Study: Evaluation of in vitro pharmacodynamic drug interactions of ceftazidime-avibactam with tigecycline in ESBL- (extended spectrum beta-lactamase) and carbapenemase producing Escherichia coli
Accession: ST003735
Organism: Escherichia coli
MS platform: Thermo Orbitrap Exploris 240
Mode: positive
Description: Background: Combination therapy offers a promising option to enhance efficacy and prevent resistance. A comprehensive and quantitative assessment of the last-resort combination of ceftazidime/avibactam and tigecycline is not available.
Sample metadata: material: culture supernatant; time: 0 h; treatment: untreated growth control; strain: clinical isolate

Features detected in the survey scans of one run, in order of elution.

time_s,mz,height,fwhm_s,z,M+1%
260,725.443,5.8e5,10,-,-
260,611.375,6.4e5,19,-,-
261,698.444,2.0e6,16,1,55
261,743.473,1.5e6,8,-,-
261,228.416,1.3e6,12,-,-
261,607.380,9.1e5,10,-,-
261,620.364,8.6e5,18,1,44
262,562.326,1.2e6,9,-,-
263,214.119,2.3e6,15,-,-
263,334.179,1.7e6,12,-,-
263,181.097,1.1e6,14,-,-
263,229.128,1.1e6,12,-,-
264,229.109,2.3e6,11,-,-
264,742.470,1.8e6,17,-,-
265,242.194,1.2e6,8,-,-
265,299.160,1.1e6,17,-,-
265,492.279,6.7e5,16,-,-
265,543.386,6.3e5,9,-,-
265,527.307,6.0e5,20,-,-
266,423.260,3.0e6,33,-,-
266,417.216,2.3e6,18,1,25
266,243.183,1.8e6,11,-,-
266,755.501,1.5e6,10,1,38
266,479.297,1.3e6,26,-,-
266,516.329,1.3e6,13,-,-
266,552.279,1.2e6,18,-,-
266,559.381,1.1e6,12,-,-
266,531.357,6.3e5,13,-,-
266,297.155,6.2e5,10,-,-
267,225.160,4.3e6,11,1,15
267,711.475,1.6e6,9,1,58
267,664.431,9.3e5,12,-,-
268,221.092,1.7e6,18,1,24
268,212.074,1.2e6,16,-,-
269,201.123,5.0e6,15,1,14
269,358.208,1.4e6,14,1,18
269,701.443,6.8e5,21,-,-
269,508.253,6.7e5,23,-,-
270,663.428,2.4e6,12,-,-
271,173.128,4.3e6,14,-,-
271,473.297,3.6e6,20,1,27
271,392.218,2.5e6,19,1,28
271,302.207,1.9e6,21,1,20
271,433.244,9.1e5,15,-,-
272,214.086,2.2e6,8,-,-
272,158.096,1.8e6,9,-,-
272,685.410,7.8e5,8,-,-
273,229.147,2.9e6,17,-,-
274,626.375,2.9e6,11,1,33
274,287.171,1.9e6,25,-,-
274,424.263,9.4e5,35,-,-
274,132.098,9.6e5,22,-,-
274,130.097,8.3e5,9,-,-
274,297.126,6.6e5,16,-,-
275,103.054,1.4e6,6,-,-
275,136.075,1.4e6,13,-,-
275,547.352,7.1e5,45,-,-
276,120.065,2.0e6,11,-,-
276,589.322,1.6e6,10,1,35
276,104.053,8.5e5,16,-,-
276,278.138,5.9e5,18,-,-
277,452.250,7.6e5,22,-,-
277,123.084,7.4e5,39,-,-
278,523.312,4.1e6,11,1,31
278,314.207,3.0e6,26,1,17
278,333.121,8.3e5,6,-,-
278,358.161,6.5e5,18,-,-
278,317.147,6.4e5,8,-,-
278,522.255,6.3e5,13,-,-
279,311.102,5.5e6,11,1,21
279,187.144,2.9e6,15,1,15
279,557.296,2.4e6,11,1,42
279,546.349,2.2e6,48,-,-
279,564.338,1.2e6,14,-,-
279,263.123,1.2e6,12,-,-
279,295.154,1.0e6,11,-,-
279,296.162,8.6e5,13,-,-
279,416.258,6.6e5,19,-,-
280,370.174,4.2e6,23,1,19
280,354.200,3.2e6,27,1,17
280,103.054,2.8e6,5,-,-
280,263.126,2.0e6,11,1,28
280,132.105,1.6e6,6,-,-
280,542.354,1.4e6,17,-,-
280,207.088,1.4e6,13,-,-
280,136.076,1.0e6,7,-,-
281,70.065,7.2e6,4,-,-
281,288.149,2.6e6,12,-,-
281,128.070,7.2e5,30,-,-
281,263.118,7.0e5,5,-,-
281,554.318,5.8e5,39,-,-
282,251.150,2.8e6,126,-,-
282,541.297,7.4e5,12,-,-
282,229.108,6.3e5,11,-,-
282,414.234,6.0e5,20,-,-
283,166.080,1.8e6,7,-,-
283,333.144,1.6e6,10,-,-
283,263.113,8.5e5,7,-,-
283,263.168,8.4e5,10,-,-
283,561.291,8.4e5,10,-,-
283,255.170,6.2e5,40,-,-
284,103.054,3.9e6,11,-,-
284,166.081,3.9e6,8,-,-
284,595.275,1.4e6,7,1,38
284,523.240,1.0e6,14,-,-
284,150.063,9.6e5,6,-,-
284,263.110,8.3e5,9,-,-
284,121.078,6.2e5,13,-,-
284,443.286,6.0e5,12,-,-
285,471.292,1.1e6,27,-,-
285,267.110,8.7e5,17,-,-
285,443.250,7.0e5,9,-,-
285,525.270,7.4e6,13,1,38
285,491.286,5.7e6,15,1,31
285,131.049,3.4e6,16,-,-
285,537.255,2.7e6,17,1,38
285,236.092,1.3e6,10,-,-
285,600.323,1.2e6,13,1,48
285,634.307,9.3e5,18,-,-
285,468.281,7.9e5,19,-,-
285,547.252,7.2e5,13,-,-
286,149.060,7.4e6,15,-,-
286,264.136,6.7e6,13,-,-
286,126.101,2.9e6,14,-,-
286,576.338,2.7e6,19,1,35
286,580.333,2.6e6,30,1,31
286,65.785,2.5e6,17,-,-
286,190.086,1.8e6,13,-,-
286,228.418,1.6e6,26,-,-
286,251.136,1.5e6,20,-,-
286,65.785,9.7e5,15,-,-
286,178.086,9.4e5,18,-,-
286,346.233,6.9e5,19,-,-
286,635.310,6.8e5,8,-,-
286,217.133,6.0e5,17,-,-
287,192.102,7.7e6,17,1,15
287,285.121,3.8e6,12,-,-
287,228.416,1.5e6,11,-,-
287,107.049,1.3e6,13,-,-
287,154.086,1.3e6,67,-,-
287,340.184,6.8e5,5,-,-
287,335.179,5.9e5,21,-,-
287,632.337,5.9e5,14,-,-
288,166.082,4.6e6,12,-,-
288,263.196,2.8e6,8,1,14
288,152.057,1.4e6,6,-,-
288,611.358,1.1e6,23,-,-
288,481.265,9.6e5,9,-,-
288,549.156,6.8e5,4,-,-
289,263.131,7.6e6,14,1,9
289,263.151,4.1e6,14,-,-
289,268.133,3.0e6,16,-,-
289,305.174,2.8e6,10,1,17
289,166.092,2.4e6,15,-,-
289,105.070,1.7e6,23,-,-
289,122.096,1.6e6,17,-,-
289,245.128,1.3e6,13,-,-
289,517.342,7.3e5,15,-,-
289,218.117,6.6e5,7,-,-
290,70.065,7.3e6,19,1,7
290,301.095,4.3e6,13,1,21
290,166.114,1.2e6,18,-,-
290,648.310,8.2e5,15,-,-
290,142.086,7.1e5,25,-,-
290,157.097,6.6e5,17,-,-
290,670.344,6.0e5,11,-,-
290,286.124,5.8e5,6,-,-
291,263.132,6.1e6,7,1,11
291,72.081,2.3e6,6,-,-
291,263.114,1.0e6,6,-,-
291,84.081,8.6e5,25,-,-
292,247.108,6.2e6,13,1,14
292,139.119,5.0e6,7,-,-
292,334.176,2.3e6,27,-,-
292,509.239,1.5e6,12,-,-
292,263.121,1.3e6,11,-,-
293,516.339,2.9e6,17,-,-
293,214.086,1.6e6,10,-,-
293,224.143,6.1e5,11,-,-
293,608.364,6.0e5,20,-,-
294,550.323,6.2e6,13,1,30
294,610.355,3.4e6,15,-,-
294,158.096,1.6e6,8,-,-
294,256.169,1.6e6,7,-,-
294,372.176,1.4e6,44,1,30
294,440.214,1.0e6,20,-,-
294,612.305,9.3e5,30,-,-
294,352.163,7.8e5,21,-,-
295,326.147,2.4e6,13,1,15
296,132.098,5.7e6,5,-,-
296,288.191,5.3e6,15,1,17
296,310.173,1.7e6,11,-,-
296,373.255,8.7e5,10,-,-
297,257.174,4.4e6,9,1,17
297,408.213,3.1e6,14,1,25
297,371.265,1.1e6,7,-,-
297,186.112,7.7e5,13,-,-
297,143.118,6.6e5,14,-,-
297,64.045,6.4e5,5,-,-
297,392.229,6.3e5,6,-,-
